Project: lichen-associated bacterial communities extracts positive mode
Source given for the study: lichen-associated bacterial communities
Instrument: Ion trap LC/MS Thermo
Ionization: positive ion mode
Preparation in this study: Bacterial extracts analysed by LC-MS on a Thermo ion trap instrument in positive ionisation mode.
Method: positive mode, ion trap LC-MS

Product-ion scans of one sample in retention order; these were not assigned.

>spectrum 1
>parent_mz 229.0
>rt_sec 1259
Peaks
mass=100.4, height=6
mass=111.0, height=8
mass=128.8, height=47
mass=140.8, height=12
mass=146.2, height=10
mass=146.8, height=41
mass=186.9, height=5
mass=192.9, height=25
mass=199.1, height=10
mass=200.0, height=6
mass=210.1, height=22
mass=210.9, height=100
mass=214.4, height=5
mass=228.9, height=9

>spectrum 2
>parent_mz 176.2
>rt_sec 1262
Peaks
mass=118.1, height=52
mass=130.1, height=13
mass=157.9, height=100

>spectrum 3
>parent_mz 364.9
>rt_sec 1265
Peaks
mass=136.1, height=19
mass=226.0, height=42
mass=252.9, height=27
mass=278.6, height=32
mass=290.9, height=19
mass=294.2, height=47
mass=306.2, height=64
mass=319.0, height=40
mass=322.0, height=20
mass=335.9, height=35
mass=346.3, height=100
mass=347.3, height=49
mass=354.9, height=25
mass=355.6, height=97

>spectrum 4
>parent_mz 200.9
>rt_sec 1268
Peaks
mass=110.9, height=23
mass=127.6, height=5
mass=128.8, height=100
mass=146.8, height=27
mass=176.7, height=12
mass=183.0, height=36

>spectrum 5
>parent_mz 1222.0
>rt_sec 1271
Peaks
mass=625.7, height=6
mass=665.4, height=6
mass=666.5, height=8
mass=778.0, height=32
mass=778.8, height=5
mass=867.1, height=12
mass=878.0, height=15
mass=890.0, height=22
mass=978.2, height=39
mass=989.6, height=26
mass=990.3, height=36
mass=1089.9, height=100
mass=1090.5, height=10
mass=1091.2, height=13

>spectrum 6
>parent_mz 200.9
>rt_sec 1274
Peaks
mass=110.8, height=24
mass=128.7, height=100
mass=146.8, height=18
mass=176.7, height=4
mass=182.8, height=33

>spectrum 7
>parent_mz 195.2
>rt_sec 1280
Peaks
mass=58.0, height=9
mass=96.3, height=4
mass=135.0, height=45
mass=138.0, height=100
mass=149.9, height=5
mass=150.9, height=10
mass=152.0, height=9
mass=167.0, height=8
mass=175.3, height=8
mass=176.9, height=14
mass=195.3, height=7

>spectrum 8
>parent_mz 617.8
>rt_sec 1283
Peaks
mass=333.6, height=44
mass=387.1, height=5
mass=454.6, height=29
mass=462.1, height=22
mass=471.4, height=10
mass=482.3, height=9
mass=494.3, height=39
mass=518.0, height=12
mass=532.8, height=34
mass=567.0, height=23
mass=599.1, height=100
mass=600.4, height=33
mass=604.1, height=10

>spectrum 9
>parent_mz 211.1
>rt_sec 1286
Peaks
mass=69.2, height=5
mass=70.0, height=35
mass=86.0, height=44
mass=126.9, height=13
mass=138.0, height=7
mass=146.9, height=6
mass=154.3, height=10
mass=155.1, height=12
mass=166.2, height=5
mass=175.0, height=14
mass=183.0, height=100
mass=193.1, height=26
mass=194.0, height=18

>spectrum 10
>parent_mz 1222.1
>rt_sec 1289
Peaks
mass=736.0, height=8
mass=778.0, height=12
mass=824.0, height=4
mass=878.0, height=27
mass=879.2, height=9
mass=889.9, height=9
mass=898.1, height=4
mass=978.2, height=16
mass=990.0, height=38
mass=991.2, height=4
mass=1090.0, height=100
mass=1091.2, height=18
mass=1221.8, height=5

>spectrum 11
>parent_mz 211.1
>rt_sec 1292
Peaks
mass=69.9, height=37
mass=86.0, height=28
mass=127.1, height=5
mass=155.0, height=15
mass=166.1, height=7
mass=167.2, height=6
mass=182.0, height=6
mass=183.0, height=100
mass=192.1, height=4
mass=192.9, height=34
mass=194.1, height=24

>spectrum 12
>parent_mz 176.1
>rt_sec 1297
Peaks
mass=92.8, height=17
mass=118.2, height=69
mass=119.3, height=16
mass=130.5, height=20
mass=132.1, height=22
mass=145.8, height=42
mass=147.0, height=19
mass=149.7, height=20
mass=156.9, height=84
mass=157.9, height=100
mass=159.3, height=30
mass=170.7, height=21
mass=172.3, height=38
mass=175.8, height=54

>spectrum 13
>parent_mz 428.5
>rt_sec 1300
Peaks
mass=299.3, height=9
mass=315.0, height=14
mass=341.6, height=26
mass=343.1, height=25
mass=357.2, height=57
mass=358.6, height=100
mass=367.7, height=13
mass=371.1, height=62
mass=371.9, height=7
mass=393.3, height=26
mass=399.6, height=14
mass=409.8, height=72
mass=411.0, height=25
mass=428.2, height=7

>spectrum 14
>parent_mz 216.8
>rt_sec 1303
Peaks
mass=99.8, height=100
mass=118.2, height=18
mass=159.9, height=5
mass=175.0, height=17
mass=198.9, height=8
mass=217.0, height=4

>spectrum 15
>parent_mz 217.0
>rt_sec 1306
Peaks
mass=99.8, height=100
mass=118.0, height=15
mass=160.9, height=4
mass=174.9, height=18
mass=198.9, height=14

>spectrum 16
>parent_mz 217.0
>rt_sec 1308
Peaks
mass=71.8, height=7
mass=99.1, height=9
mass=99.9, height=100
mass=118.1, height=21
mass=174.8, height=16
mass=199.0, height=16

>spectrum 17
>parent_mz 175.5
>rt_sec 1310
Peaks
mass=118.1, height=52
mass=147.0, height=6
mass=148.4, height=6
mass=157.1, height=55
mass=157.9, height=100
mass=159.0, height=17
mass=165.8, height=5
mass=175.5, height=4

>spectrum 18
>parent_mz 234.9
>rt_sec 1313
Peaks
mass=81.1, height=25
mass=173.0, height=22
mass=176.7, height=33
mass=179.0, height=95
mass=188.0, height=28
mass=189.5, height=36
mass=193.1, height=44
mass=202.2, height=48
mass=203.3, height=20
mass=207.0, height=100
mass=215.8, height=32
mass=216.9, height=99
mass=221.9, height=30
mass=224.0, height=48

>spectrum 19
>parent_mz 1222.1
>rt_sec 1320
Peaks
mass=554.1, height=6
mass=625.8, height=4
mass=674.2, height=7
mass=778.2, height=7
mass=867.2, height=4
mass=877.9, height=22
mass=889.9, height=5
mass=891.2, height=8
mass=969.9, height=5
mass=978.0, height=40
mass=990.1, height=59
mass=1090.1, height=100
mass=1091.2, height=10
mass=1109.5, height=8

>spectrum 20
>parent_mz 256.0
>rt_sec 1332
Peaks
mass=90.3, height=83
mass=159.2, height=59
mass=184.1, height=31
mass=210.0, height=82
mass=210.9, height=92
mass=226.9, height=39
mass=233.1, height=44
mass=237.0, height=94
mass=238.2, height=39
mass=239.3, height=51
mass=241.3, height=41
mass=242.7, height=100
mass=254.0, height=32
mass=256.2, height=45

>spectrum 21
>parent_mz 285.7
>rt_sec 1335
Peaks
mass=110.6, height=15
mass=124.9, height=17
mass=187.0, height=13
mass=192.6, height=15
mass=216.0, height=14
mass=223.0, height=12
mass=230.1, height=20
mass=242.8, height=17
mass=256.6, height=44
mass=257.4, height=36
mass=258.5, height=13
mass=267.2, height=100
mass=268.1, height=18
mass=269.2, height=19

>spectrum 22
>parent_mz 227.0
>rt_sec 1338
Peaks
mass=86.0, height=51
mass=100.1, height=14
mass=117.0, height=8
mass=121.2, height=7
mass=152.8, height=17
mass=153.9, height=10
mass=170.3, height=7
mass=181.0, height=51
mass=183.2, height=7
mass=198.3, height=20
mass=199.0, height=68
mass=207.7, height=16
mass=209.1, height=100
mass=210.1, height=19

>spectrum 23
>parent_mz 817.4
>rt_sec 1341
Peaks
mass=431.3, height=32
mass=476.0, height=35
mass=598.5, height=40
mass=673.0, height=36
mass=677.2, height=34
mass=752.3, height=45
mass=758.6, height=68
mass=759.7, height=51
mass=768.0, height=56
mass=773.8, height=35
mass=788.8, height=48
mass=796.5, height=100
mass=799.0, height=74
mass=817.6, height=46

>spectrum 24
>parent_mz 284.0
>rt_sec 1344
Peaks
mass=130.1, height=100
mass=131.3, height=5
mass=132.1, height=21
mass=153.0, height=11
mass=170.1, height=12
mass=238.8, height=11
mass=267.0, height=9

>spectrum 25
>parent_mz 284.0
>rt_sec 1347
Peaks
mass=115.0, height=4
mass=130.1, height=100
mass=132.2, height=27
mass=153.0, height=10
mass=170.1, height=28
mass=238.9, height=10
mass=256.3, height=4
mass=266.9, height=11

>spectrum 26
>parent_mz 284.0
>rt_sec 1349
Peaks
mass=114.9, height=4
mass=130.1, height=100
mass=132.0, height=31
mass=153.0, height=10
mass=170.0, height=33
mass=238.8, height=5
mass=266.8, height=10

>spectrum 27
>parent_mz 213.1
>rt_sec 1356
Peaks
mass=72.1, height=10
mass=85.9, height=7
mass=140.0, height=7
mass=168.0, height=59
mass=184.2, height=6
mass=185.0, height=100

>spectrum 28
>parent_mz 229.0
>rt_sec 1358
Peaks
mass=100.8, height=10
mass=110.8, height=14
mass=128.9, height=56
mass=140.9, height=22
mass=146.8, height=66
mass=183.4, height=10
mass=186.8, height=15
mass=193.1, height=22
mass=200.4, height=9
mass=201.2, height=7
mass=210.2, height=35
mass=211.0, height=100
mass=219.4, height=8
mass=229.1, height=17

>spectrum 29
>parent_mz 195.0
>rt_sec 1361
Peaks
mass=57.8, height=9
mass=69.3, height=9
mass=82.1, height=9
mass=94.0, height=10
mass=133.0, height=10
mass=135.0, height=90
mass=138.1, height=100
mass=151.4, height=12
mass=158.5, height=13
mass=167.0, height=15
mass=175.9, height=27
mass=177.0, height=20
mass=182.7, height=14
mass=195.2, height=15

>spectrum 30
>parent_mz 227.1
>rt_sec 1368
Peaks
mass=85.9, height=62
mass=100.1, height=18
mass=153.1, height=10
mass=154.0, height=8
mass=155.4, height=7
mass=158.3, height=12
mass=170.3, height=16
mass=180.9, height=39
mass=182.1, height=9
mass=198.3, height=8
mass=199.1, height=88
mass=209.0, height=100
mass=210.1, height=26
mass=227.1, height=10

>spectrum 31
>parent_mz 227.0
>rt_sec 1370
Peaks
mass=86.0, height=32
mass=99.8, height=9
mass=114.1, height=9
mass=136.2, height=6
mass=142.9, height=13
mass=153.0, height=8
mass=159.0, height=6
mass=170.9, height=21
mass=181.0, height=27
mass=199.0, height=32
mass=202.9, height=6
mass=209.1, height=100
mass=210.0, height=7
mass=226.9, height=14

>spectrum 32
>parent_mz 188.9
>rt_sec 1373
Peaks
mass=80.1, height=14
mass=118.8, height=17
mass=129.1, height=18
mass=132.8, height=18
mass=141.9, height=42
mass=147.0, height=22
mass=148.0, height=18
mass=153.3, height=13
mass=158.2, height=24
mass=166.3, height=13
mass=169.9, height=39
mass=170.9, height=100
mass=172.6, height=13
mass=188.5, height=96

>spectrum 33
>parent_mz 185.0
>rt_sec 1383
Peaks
mass=68.9, height=57
mass=70.9, height=21
mass=79.0, height=4
mass=80.4, height=6
mass=81.1, height=51
mass=86.9, height=11
mass=97.9, height=7
mass=98.8, height=100

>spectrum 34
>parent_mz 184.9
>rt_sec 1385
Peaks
mass=68.9, height=57
mass=70.0, height=6
mass=70.9, height=16
mass=80.9, height=58
mass=86.9, height=14
mass=98.0, height=5
mass=98.9, height=100
mass=106.4, height=5
mass=139.8, height=5

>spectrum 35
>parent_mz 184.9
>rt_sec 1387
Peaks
mass=56.7, height=6
mass=68.0, height=5
mass=68.9, height=71
mass=70.8, height=22
mass=78.9, height=5
mass=81.0, height=27
mass=86.9, height=10
mass=98.9, height=100
mass=116.6, height=5

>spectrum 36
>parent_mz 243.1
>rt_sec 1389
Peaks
mass=172.0, height=100
mass=173.1, height=5
mass=174.1, height=4
mass=189.5, height=7
mass=190.2, height=13
mass=199.0, height=6
mass=199.9, height=61
mass=200.9, height=9
mass=216.1, height=93
mass=217.1, height=12
mass=217.9, height=19
mass=243.3, height=42

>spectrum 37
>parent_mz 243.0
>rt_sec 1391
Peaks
mass=172.0, height=90
mass=172.9, height=6
mass=174.0, height=11
mass=189.3, height=5
mass=190.0, height=5
mass=199.9, height=99
mass=212.9, height=6
mass=216.1, height=100
mass=217.2, height=4
mass=218.0, height=11
mass=225.6, height=5
mass=243.2, height=39

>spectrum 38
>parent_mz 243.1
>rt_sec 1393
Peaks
mass=172.1, height=100
mass=173.1, height=18
mass=174.2, height=13
mass=190.1, height=13
mass=199.4, height=16
mass=200.0, height=90
mass=200.9, height=6
mass=212.6, height=5
mass=215.0, height=12
mass=216.1, height=97
mass=217.1, height=11
mass=217.9, height=12
mass=227.9, height=5
mass=243.0, height=38

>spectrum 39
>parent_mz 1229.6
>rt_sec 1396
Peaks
mass=527.1, height=32
mass=1024.2, height=100
mass=1111.3, height=20
mass=1200.1, height=14
mass=1210.3, height=35
mass=1229.6, height=49

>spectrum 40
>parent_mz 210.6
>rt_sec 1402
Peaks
mass=70.1, height=20
mass=86.0, height=30
mass=100.9, height=9
mass=131.1, height=7
mass=138.3, height=5
mass=182.2, height=4
mass=183.0, height=100
mass=193.0, height=12
mass=194.1, height=16
mass=210.9, height=16

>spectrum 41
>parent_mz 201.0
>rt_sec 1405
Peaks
mass=82.9, height=18
mass=93.0, height=9
mass=95.0, height=6
mass=101.1, height=5
mass=110.9, height=48
mass=127.8, height=5
mass=128.8, height=100
mass=139.0, height=21
mass=146.8, height=27
mass=156.8, height=35
mass=174.9, height=11
mass=176.8, height=8
mass=183.0, height=60
mass=185.9, height=7

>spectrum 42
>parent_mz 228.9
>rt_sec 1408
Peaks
mass=128.8, height=35
mass=140.8, height=7
mass=146.7, height=48
mass=162.2, height=7
mass=169.1, height=5
mass=186.8, height=13
mass=192.9, height=10
mass=200.0, height=21
mass=203.7, height=10
mass=204.8, height=8
mass=205.5, height=5
mass=210.1, height=17
mass=211.0, height=100
mass=229.1, height=6

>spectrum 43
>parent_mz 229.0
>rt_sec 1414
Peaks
mass=101.0, height=8
mass=110.9, height=6
mass=126.6, height=5
mass=128.1, height=11
mass=128.8, height=53
mass=140.9, height=11
mass=146.6, height=59
mass=170.5, height=5
mass=187.7, height=6
mass=193.0, height=20
mass=200.2, height=8
mass=210.7, height=100
mass=216.9, height=7
mass=229.3, height=7

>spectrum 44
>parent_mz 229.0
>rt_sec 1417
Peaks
mass=86.0, height=6
mass=97.0, height=5
mass=100.8, height=12
mass=110.8, height=5
mass=128.7, height=78
mass=140.8, height=10
mass=146.9, height=62
mass=170.9, height=7
mass=183.2, height=9
mass=193.0, height=18
mass=208.4, height=6
mass=210.1, height=41
mass=211.0, height=100
mass=229.2, height=15

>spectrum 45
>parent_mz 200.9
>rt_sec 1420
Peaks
mass=110.9, height=11
mass=128.8, height=100
mass=146.7, height=18
mass=158.5, height=6
mass=176.0, height=4
mass=176.6, height=9
mass=177.6, height=5
mass=183.0, height=23
mass=186.8, height=5

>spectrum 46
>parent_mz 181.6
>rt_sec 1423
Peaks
mass=86.0, height=12
mass=97.1, height=12
mass=113.8, height=6
mass=125.9, height=5
mass=139.2, height=4
mass=151.1, height=16
mass=152.5, height=8
mass=153.2, height=100
mass=154.0, height=13
mass=158.6, height=9
mass=163.0, height=18
mass=163.9, height=13
mass=181.2, height=6

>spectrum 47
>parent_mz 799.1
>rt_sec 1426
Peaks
mass=427.8, height=80
mass=469.0, height=100
mass=507.1, height=76
mass=671.3, height=56
mass=713.8, height=58
mass=715.1, height=53
mass=730.0, height=47
mass=730.8, height=86
mass=736.8, height=52
mass=737.8, height=83
mass=757.1, height=55
mass=760.9, height=53
mass=764.4, height=49
mass=780.7, height=59

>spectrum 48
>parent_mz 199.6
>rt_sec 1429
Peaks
mass=67.1, height=21
mass=83.1, height=25
mass=90.8, height=26
mass=119.1, height=57
mass=139.3, height=100
mass=153.8, height=21
mass=157.0, height=28
mass=158.3, height=42
mass=163.0, height=20
mass=171.1, height=60
mass=175.8, height=64
mass=180.8, height=70
mass=182.1, height=56
mass=183.0, height=46

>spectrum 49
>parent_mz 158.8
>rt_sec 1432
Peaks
mass=56.0, height=7
mass=88.8, height=37
mass=97.0, height=10
mass=106.8, height=14
mass=112.1, height=14
mass=114.0, height=11
mass=114.8, height=24
mass=124.7, height=84
mass=125.8, height=10
mass=128.9, height=100
mass=130.9, height=30
mass=135.8, height=8
mass=146.8, height=60
mass=147.8, height=20

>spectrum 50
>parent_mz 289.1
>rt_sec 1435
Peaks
mass=134.5, height=8
mass=135.1, height=8
mass=172.9, height=6
mass=214.8, height=8
mass=242.9, height=9
mass=245.8, height=12
mass=252.8, height=35
mass=261.0, height=8
mass=271.0, height=100
mass=275.1, height=6
mass=288.8, height=14

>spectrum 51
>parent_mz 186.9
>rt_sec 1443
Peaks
mass=114.8, height=11
mass=123.0, height=8
mass=128.9, height=23
mass=135.6, height=7
mass=140.9, height=13
mass=146.6, height=14
mass=150.9, height=61
mass=156.9, height=6
mass=162.6, height=7
mass=163.8, height=18
mass=168.8, height=100
mass=170.3, height=9
mass=181.5, height=38
mass=186.9, height=11

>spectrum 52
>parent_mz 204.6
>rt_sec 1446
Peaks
mass=62.9, height=9
mass=94.0, height=30
mass=130.9, height=9
mass=133.7, height=11
mass=137.6, height=12
mass=148.3, height=13
mass=159.9, height=10
mass=163.0, height=54
mass=176.0, height=16
mass=177.0, height=48
mass=181.8, height=9
mass=184.7, height=16
mass=186.0, height=100
mass=194.6, height=21

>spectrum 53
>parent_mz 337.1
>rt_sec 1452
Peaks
mass=128.1, height=21
mass=166.2, height=23
mass=210.1, height=100
mass=247.2, height=31
mass=273.1, height=61
mass=279.1, height=23
mass=282.1, height=41
mass=292.2, height=52
mass=295.8, height=26
mass=305.9, height=26
mass=308.1, height=54
mass=318.0, height=56
mass=319.0, height=79
mass=337.1, height=41

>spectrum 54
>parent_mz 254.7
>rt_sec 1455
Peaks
mass=138.9, height=40
mass=174.8, height=29
mass=188.8, height=29
mass=211.0, height=30
mass=212.9, height=79
mass=222.9, height=41
mass=224.9, height=30
mass=226.2, height=34
mass=227.2, height=31
mass=234.7, height=26
mass=235.9, height=50
mass=236.9, height=70
mass=248.7, height=60
mass=254.8, height=100

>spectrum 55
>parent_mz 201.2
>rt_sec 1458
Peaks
mass=82.8, height=62
mass=95.0, height=8
mass=110.8, height=44
mass=120.8, height=9
mass=128.8, height=100
mass=138.9, height=13
mass=146.8, height=24
mass=155.4, height=7
mass=156.9, height=46
mass=159.1, height=7
mass=165.0, height=7
mass=174.8, height=12
mass=177.7, height=7
mass=182.9, height=57

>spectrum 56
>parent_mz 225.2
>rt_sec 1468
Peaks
mass=129.0, height=1
mass=141.0, height=3
mass=157.1, height=1
mass=164.8, height=12
mass=166.0, height=2
mass=174.2, height=1
mass=181.0, height=3
mass=182.1, height=17
mass=183.0, height=7
mass=197.1, height=4
mass=199.0, height=2
mass=207.1, height=3
mass=208.1, height=3
mass=225.2, height=100

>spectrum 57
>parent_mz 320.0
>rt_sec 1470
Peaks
mass=175.2, height=25
mass=247.3, height=23
mass=260.8, height=20
mass=273.0, height=40
mass=274.0, height=36
mass=274.9, height=31
mass=275.8, height=37
mass=288.5, height=24
mass=290.9, height=20
mass=300.8, height=57
mass=302.8, height=100
mass=313.2, height=49
mass=318.5, height=36
mass=320.1, height=58

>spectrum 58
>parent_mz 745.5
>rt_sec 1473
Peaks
mass=361.7, height=33
mass=514.9, height=100
mass=591.2, height=33
mass=659.8, height=37
mass=674.4, height=71
mass=676.9, height=87
mass=683.9, height=34
mass=688.2, height=83
mass=694.3, height=29
mass=719.5, height=65
mass=726.8, height=38
mass=727.7, height=36
mass=728.4, height=30
mass=745.8, height=69

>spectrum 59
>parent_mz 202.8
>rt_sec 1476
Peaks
mass=110.0, height=7
mass=116.7, height=8
mass=128.1, height=5
mass=128.8, height=7
mass=129.8, height=14
mass=143.8, height=5
mass=147.0, height=7
mass=160.8, height=12
mass=170.0, height=8
mass=174.5, height=8
mass=184.1, height=19
mass=185.0, height=100
mass=186.0, height=6
mass=203.0, height=22

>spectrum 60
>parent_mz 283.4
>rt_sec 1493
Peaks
mass=139.1, height=49
mass=197.9, height=44
mass=213.0, height=48
mass=214.8, height=40
mass=241.4, height=64
mass=250.7, height=57
mass=255.3, height=47
mass=256.1, height=45
mass=259.0, height=100
mass=265.0, height=92
mass=268.4, height=91
mass=270.8, height=47
mass=281.0, height=36
mass=283.2, height=91

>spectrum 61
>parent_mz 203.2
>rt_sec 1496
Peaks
mass=129.8, height=4
mass=161.1, height=4
mass=183.7, height=4
mass=185.0, height=100
mass=203.2, height=7

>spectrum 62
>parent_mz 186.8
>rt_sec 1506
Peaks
mass=114.8, height=4
mass=128.9, height=5
mass=140.0, height=4
mass=158.4, height=6
mass=163.6, height=14
mass=168.2, height=17
mass=168.9, height=100
mass=170.0, height=4
mass=181.6, height=13
mass=186.8, height=14

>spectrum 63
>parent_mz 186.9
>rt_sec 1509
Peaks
mass=128.8, height=5
mass=146.6, height=6
mass=152.5, height=5
mass=159.4, height=6
mass=163.7, height=15
mass=168.8, height=100
mass=172.9, height=5
mass=181.5, height=16
mass=186.6, height=16

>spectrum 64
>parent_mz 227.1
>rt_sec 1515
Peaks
mass=86.0, height=15
mass=154.0, height=7
mass=158.6, height=5
mass=182.0, height=67
mass=199.1, height=100

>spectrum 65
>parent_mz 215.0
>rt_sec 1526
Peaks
mass=93.0, height=15
mass=96.9, height=41
mass=107.0, height=15
mass=108.9, height=10
mass=124.2, height=27
mass=125.0, height=76
mass=134.9, height=25
mass=157.3, height=57
mass=157.9, height=100
mass=159.0, height=16
mass=170.7, height=22
mass=185.0, height=48
mass=188.8, height=29
mass=196.9, height=20

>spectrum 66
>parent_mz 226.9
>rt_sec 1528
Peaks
mass=70.0, height=5
mass=85.2, height=4
mass=86.0, height=24
mass=153.4, height=5
mass=158.9, height=7
mass=171.0, height=7
mass=181.0, height=11
mass=182.0, height=100
mass=199.1, height=66
mass=208.9, height=30
mass=226.6, height=7

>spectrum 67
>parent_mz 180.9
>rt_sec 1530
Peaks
mass=121.0, height=31
mass=123.0, height=48
mass=135.0, height=45
mass=139.0, height=57
mass=152.0, height=4
mass=153.0, height=31
mass=162.9, height=100

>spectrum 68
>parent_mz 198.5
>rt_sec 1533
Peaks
mass=85.1, height=15
mass=86.0, height=63
mass=109.2, height=17
mass=136.9, height=18
mass=153.0, height=24
mass=157.2, height=17
mass=170.2, height=44
mass=174.3, height=21
mass=180.0, height=74
mass=180.9, height=34
mass=183.0, height=26
mass=184.1, height=62
mass=193.2, height=17
mass=198.2, height=100

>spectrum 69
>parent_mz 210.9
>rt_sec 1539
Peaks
mass=70.0, height=32
mass=86.0, height=45
mass=138.0, height=11
mass=146.9, height=6
mass=154.0, height=6
mass=154.9, height=10
mass=174.9, height=8
mass=182.2, height=7
mass=183.1, height=100
mass=189.5, height=9
mass=192.3, height=23
mass=193.0, height=34
mass=194.1, height=28
mass=211.3, height=15

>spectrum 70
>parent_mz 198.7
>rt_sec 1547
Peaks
mass=74.0, height=17
mass=83.8, height=10
mass=100.1, height=30
mass=109.1, height=11
mass=137.6, height=7
mass=152.8, height=26
mass=157.1, height=11
mass=162.7, height=15
mass=166.7, height=10
mass=169.8, height=27
mass=172.4, height=11
mass=174.7, height=17
mass=180.0, height=27
mass=180.9, height=100

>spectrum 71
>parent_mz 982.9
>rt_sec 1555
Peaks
mass=431.4, height=13
mass=690.3, height=12
mass=709.3, height=25
mass=785.4, height=32
mass=814.3, height=24
mass=853.5, height=21
mass=857.1, height=5
mass=864.4, height=6
mass=914.5, height=35
mass=941.1, height=22
mass=947.6, height=12
mass=954.1, height=100
mass=965.6, height=86
mass=982.9, height=13

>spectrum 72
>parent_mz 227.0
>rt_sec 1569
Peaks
mass=67.8, height=11
mass=86.0, height=60
mass=136.1, height=17
mass=152.9, height=12
mass=154.0, height=7
mass=158.8, height=25
mass=167.0, height=14
mass=181.0, height=24
mass=183.1, height=9
mass=199.1, height=100
mass=209.0, height=97
mass=210.1, height=7
mass=213.7, height=14
mass=227.0, height=15

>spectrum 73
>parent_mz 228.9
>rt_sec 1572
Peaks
mass=85.9, height=8
mass=120.9, height=6
mass=128.8, height=36
mass=138.9, height=6
mass=141.0, height=6
mass=146.8, height=23
mass=169.5, height=6
mass=171.3, height=7
mass=186.9, height=11
mass=193.0, height=10
mass=196.3, height=11
mass=204.5, height=17
mass=210.3, height=26
mass=211.0, height=100

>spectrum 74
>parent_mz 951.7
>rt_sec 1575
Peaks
mass=328.6, height=88
mass=463.2, height=94
mass=486.6, height=73
mass=799.1, height=67
mass=804.2, height=49
mass=879.0, height=69
mass=884.0, height=36
mass=894.0, height=79
mass=904.8, height=87
mass=906.0, height=45
mass=910.3, height=52
mass=920.9, height=51
mass=933.9, height=100
mass=951.9, height=42

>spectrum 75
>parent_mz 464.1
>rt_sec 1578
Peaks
mass=153.0, height=7
mass=335.5, height=7
mass=353.0, height=20
mass=370.9, height=7
mass=408.4, height=9
mass=410.1, height=5
mass=420.2, height=5
mass=421.0, height=8
mass=428.1, height=20
mass=432.1, height=5
mass=435.1, height=10
mass=436.2, height=5
mass=445.3, height=5
mass=446.1, height=100

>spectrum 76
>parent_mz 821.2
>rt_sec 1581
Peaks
mass=400.8, height=44
mass=477.1, height=30
mass=556.2, height=62
mass=589.3, height=58
mass=609.0, height=31
mass=639.2, height=100
mass=686.4, height=45
mass=702.6, height=53
mass=704.0, height=77
mass=752.9, height=38
mass=764.0, height=32
mass=774.4, height=53
mass=788.9, height=27
mass=802.0, height=31

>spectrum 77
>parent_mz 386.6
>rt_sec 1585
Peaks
mass=189.0, height=62
mass=208.4, height=40
mass=227.0, height=50
mass=288.9, height=34
mass=312.9, height=29
mass=328.2, height=27
mass=341.6, height=27
mass=358.3, height=25
mass=359.0, height=39
mass=368.5, height=94
mass=369.2, height=100
mass=370.2, height=25
mass=377.0, height=28
mass=386.4, height=59

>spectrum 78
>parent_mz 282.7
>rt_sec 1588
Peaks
mass=132.6, height=25
mass=157.0, height=40
mass=183.0, height=57
mass=185.2, height=33
mass=196.9, height=24
mass=209.9, height=32
mass=220.0, height=56
mass=239.3, height=33
mass=241.0, height=40
mass=254.4, height=100
mass=264.2, height=48
mass=265.1, height=65
mass=266.1, height=26
mass=269.1, height=24

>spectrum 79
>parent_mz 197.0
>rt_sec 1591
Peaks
mass=69.9, height=14
mass=88.3, height=10
mass=112.8, height=44
mass=113.5, height=12
mass=135.0, height=16
mass=139.1, height=25
mass=141.0, height=22
mass=149.0, height=14
mass=166.9, height=18
mass=168.9, height=100
mass=172.6, height=13
mass=178.8, height=60
mass=179.7, height=9
mass=181.3, height=10

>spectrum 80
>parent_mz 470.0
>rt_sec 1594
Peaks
mass=240.0, height=36
mass=298.5, height=24
mass=304.2, height=36
mass=330.1, height=23
mass=356.3, height=22
mass=412.2, height=49
mass=424.2, height=29
mass=432.9, height=32
mass=438.4, height=33
mass=439.4, height=27
mass=451.0, height=100
mass=452.2, height=30
mass=460.4, height=33
mass=470.2, height=50

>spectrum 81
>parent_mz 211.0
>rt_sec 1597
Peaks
mass=69.0, height=4
mass=70.1, height=31
mass=86.0, height=32
mass=138.3, height=10
mass=154.9, height=8
mass=164.9, height=16
mass=166.0, height=5
mass=167.0, height=9
mass=169.3, height=6
mass=183.0, height=100
mass=192.2, height=7
mass=193.0, height=87
mass=194.2, height=15
mass=211.2, height=11

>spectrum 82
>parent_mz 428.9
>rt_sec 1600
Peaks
mass=199.6, height=7
mass=234.9, height=5
mass=329.1, height=6
mass=340.0, height=5
mass=356.1, height=5
mass=358.6, height=100
mass=365.7, height=5
mass=386.1, height=5
mass=392.5, height=9
mass=410.3, height=7
mass=411.2, height=13
mass=429.0, height=8

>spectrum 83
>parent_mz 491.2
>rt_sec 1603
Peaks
mass=343.4, height=15
mass=358.9, height=9
mass=372.6, height=28
mass=374.1, height=16
mass=391.4, height=13
mass=420.3, height=18
mass=435.2, height=12
mass=445.4, height=15
mass=462.5, height=17
mass=470.8, height=9
mass=472.4, height=16
mass=473.2, height=18
mass=474.5, height=10
mass=491.3, height=100

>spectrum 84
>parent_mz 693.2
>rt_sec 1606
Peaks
mass=271.6, height=21
mass=385.0, height=9
mass=478.5, height=9
mass=484.0, height=15
mass=533.3, height=28
mass=562.2, height=12
mass=576.3, height=9
mass=591.2, height=41
mass=646.4, height=27
mass=660.8, height=36
mass=663.0, height=34
mass=674.4, height=39
mass=675.2, height=100
mass=693.3, height=67

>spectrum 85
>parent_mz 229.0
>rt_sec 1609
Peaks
mass=79.0, height=15
mass=81.0, height=14
mass=106.9, height=15
mass=120.9, height=69
mass=128.8, height=68
mass=139.0, height=86
mass=146.8, height=75
mass=148.8, height=16
mass=186.5, height=11
mass=193.0, height=15
mass=202.9, height=34
mass=209.9, height=22
mass=211.0, height=100
mass=229.1, height=23

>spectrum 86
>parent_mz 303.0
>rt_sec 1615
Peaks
mass=116.9, height=4
mass=185.0, height=100
mass=207.1, height=15
mass=221.2, height=7
mass=256.3, height=6
mass=271.0, height=4
mass=275.2, height=9
mass=284.4, height=10

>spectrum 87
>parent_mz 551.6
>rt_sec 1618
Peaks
mass=207.0, height=27
mass=295.0, height=100
mass=321.1, height=35
mass=333.3, height=23
mass=366.0, height=24
mass=367.0, height=81
mass=368.1, height=24
mass=422.2, height=41
mass=449.3, height=24
mass=450.3, height=51
mass=451.1, height=17
mass=468.1, height=16
mass=469.0, height=26
mass=551.2, height=28

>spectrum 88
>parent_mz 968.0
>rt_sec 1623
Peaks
mass=530.8, height=28
mass=570.9, height=23
mass=710.1, height=27
mass=732.8, height=43
mass=742.5, height=29
mass=746.2, height=33
mass=809.6, height=32
mass=858.3, height=26
mass=895.1, height=49
mass=898.3, height=48
mass=909.7, height=100
mass=935.5, height=25
mass=949.2, height=34
mass=966.2, height=91

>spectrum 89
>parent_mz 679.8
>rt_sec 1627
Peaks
mass=471.1, height=27
mass=484.6, height=47
mass=490.2, height=38
mass=558.8, height=52
mass=565.7, height=40
mass=579.3, height=32
mass=598.9, height=36
mass=599.8, height=54
mass=612.1, height=35
mass=619.5, height=100
mass=642.9, height=27
mass=661.6, height=52
mass=662.3, height=31
mass=679.5, height=74

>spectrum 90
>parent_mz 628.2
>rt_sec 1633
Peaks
mass=381.3, height=26
mass=447.4, height=41
mass=450.2, height=35
mass=464.5, height=22
mass=473.5, height=51
mass=483.1, height=39
mass=500.3, height=29
mass=542.6, height=21
mass=557.2, height=27
mass=557.9, height=31
mass=598.5, height=34
mass=609.7, height=100
mass=611.0, height=43
mass=628.1, height=58

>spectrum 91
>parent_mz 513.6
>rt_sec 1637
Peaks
mass=296.6, height=52
mass=299.0, height=27
mass=329.1, height=23
mass=370.3, height=23
mass=421.0, height=32
mass=449.0, height=31
mass=450.8, height=27
mass=472.3, height=56
mass=487.3, height=37
mass=494.5, height=61
mass=495.2, height=100
mass=496.4, height=82
mass=499.3, height=23
mass=503.8, height=35
